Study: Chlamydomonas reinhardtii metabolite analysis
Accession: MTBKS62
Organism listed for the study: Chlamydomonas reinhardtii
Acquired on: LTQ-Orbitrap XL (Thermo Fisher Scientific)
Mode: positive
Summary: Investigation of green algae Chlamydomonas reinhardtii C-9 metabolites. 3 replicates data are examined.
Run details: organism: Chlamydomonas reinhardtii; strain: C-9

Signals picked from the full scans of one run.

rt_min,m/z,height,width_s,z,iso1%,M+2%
16.08,1180.8769,1.6e5,22,2,114,-
16.08,1589.8236,1.4e5,38,1,24,-
16.08,859.4034,1.0e5,106,-,-,-
16.08,1602.1409,8.8e4,22,1,40,-
16.08,1221.6681,7.8e4,44,3,156,-
16.08,1586.4845,7.4e4,19,3,221,-
16.08,1601.4729,7.0e4,22,1,76,-
16.08,1621.4831,4.9e4,32,1,82,-
16.08,415.1975,4.5e4,38,-,-,-
16.08,1622.1514,4.3e4,25,-,-,-
16.08,1607.5003,4.3e4,19,-,-,-
16.08,1586.3324,4.2e4,16,-,-,-
16.08,843.4540,4.1e4,64,1,54,-
16.08,1606.8289,3.8e4,25,1,92,-
16.08,1641.7966,3.8e4,41,-,-,-
16.08,248.1240,3.2e4,38,-,-,-
16.08,1634.4676,3.2e4,25,-,-,-
16.14,1590.1585,9.1e4,35,-,-,-
16.14,1601.8072,7.9e4,28,1,52,51
16.14,1590.4930,5.9e4,25,-,-,-
16.14,1621.8198,5.5e4,35,1,47,-
16.14,1614.1545,4.7e4,35,3,185,-
16.14,1642.1284,3.6e4,32,-,-,-
16.19,1222.3362,1.2e5,54,1,36,-
16.19,191.0662,9.3e4,32,-,-,-
16.19,308.1215,3.2e4,16,-,-,-
16.19,1104.7055,3.1e4,132,-,-,-
16.24,207.0142,2.1e5,16,-,-,-
16.24,169.0583,1.2e5,16,-,-,-
16.24,310.9989,1.1e5,16,-,-,-
16.24,259.0276,1.0e5,16,-,-,-
16.24,275.0015,7.5e4,16,-,-,-
16.24,327.0149,7.0e4,16,-,-,-
16.24,326.9729,5.9e4,12,-,-,-
16.24,342.9889,5.3e4,12,-,-,-
16.24,1623.5231,4.8e4,12,-,-,-
16.24,1623.1896,4.6e4,16,-,-,-
16.24,304.9910,4.0e4,12,-,-,-
16.24,1187.1239,3.6e4,38,-,-,-
16.24,430.9578,3.2e4,16,-,-,-
16.29,289.0171,1.1e5,16,-,-,-
16.29,318.0647,1.0e5,12,-,-,-
16.29,582.2002,5.3e4,16,-,-,-
16.29,870.8961,4.6e4,109,-,-,-
16.29,408.9758,4.4e4,19,-,-,-
16.29,438.0235,4.2e4,12,-,-,-
16.29,1623.8603,3.9e4,13,-,-,-
16.29,386.9938,3.9e4,16,-,-,-
16.29,457.0683,3.3e4,13,-,-,-
16.35,1589.4896,1.8e5,38,-,-,-
16.35,204.0978,1.4e5,19,-,-,-
16.35,1609.1797,1.1e5,16,3,150,-
16.35,177.0247,3.1e4,13,-,-,-
16.40,218.0011,1.9e5,19,-,-,-
16.40,269.9725,1.7e5,19,-,-,-
16.40,277.0381,1.7e5,13,-,-,-
16.40,285.9884,1.6e5,19,-,-,-
16.40,301.9624,9.5e4,19,-,-,-
16.40,249.1080,9.4e4,19,-,-,-
16.40,859.9049,9.2e4,112,-,-,-
16.40,881.3851,8.2e4,111,-,-,-
16.40,233.9750,7.9e4,19,-,-,-
16.40,285.9464,7.5e4,19,-,-,-
16.40,293.0121,5.8e4,13,-,-,-
16.40,345.0255,5.7e4,13,-,-,-
16.40,586.6348,5.6e4,66,-,-,-
16.40,1206.7387,4.4e4,16,-,-,-
16.40,389.9311,3.8e4,16,-,-,-
16.40,413.0128,3.6e4,13,-,-,-
16.45,547.9352,5.5e4,19,3,73,-
16.45,337.9599,5.3e4,19,-,-,-
16.45,353.9759,4.7e4,19,-,-,-
16.45,369.9498,4.3e4,19,-,-,-
16.45,435.1669,3.5e4,135,-,-,-
16.45,359.9418,3.4e4,19,-,-,-
16.45,1603.4761,3.3e4,44,1,92,-
16.50,171.0053,1.6e5,57,-,-,-
16.50,214.9691,7.6e4,48,-,-,-
16.50,235.1858,6.7e4,63,-,-,-
16.50,235.1753,6.1e4,60,-,-,-
16.50,421.9633,4.0e4,16,-,-,-
16.50,232.9797,3.2e4,48,-,-,-
16.56,326.8143,3.9e4,44,3,74,-
16.61,346.1243,1.9e5,19,1,15,-
16.61,263.0873,1.7e5,26,-,-,-
16.61,325.1127,8.8e4,19,-,-,-
16.61,489.7180,4.1e4,44,2,77,-
16.61,377.1417,3.2e4,29,3,59,-
16.66,485.0640,1.6e5,19,1,10,-
16.66,541.2808,1.5e5,82,-,-,-
16.66,177.1233,1.4e5,16,-,-,-
16.66,441.1002,8.6e4,16,-,-,-
16.66,449.0667,6.4e4,19,-,-,-
16.66,368.8921,6.0e4,28,-,-,-
16.66,866.3903,5.5e4,38,2,87,-
16.66,501.0801,5.3e4,16,-,-,-
16.66,415.4484,4.5e4,35,-,-,-
16.66,637.0550,3.6e4,16,-,-,-
16.66,211.5520,3.4e4,16,-,-,-
16.66,507.0461,3.2e4,13,-,-,-
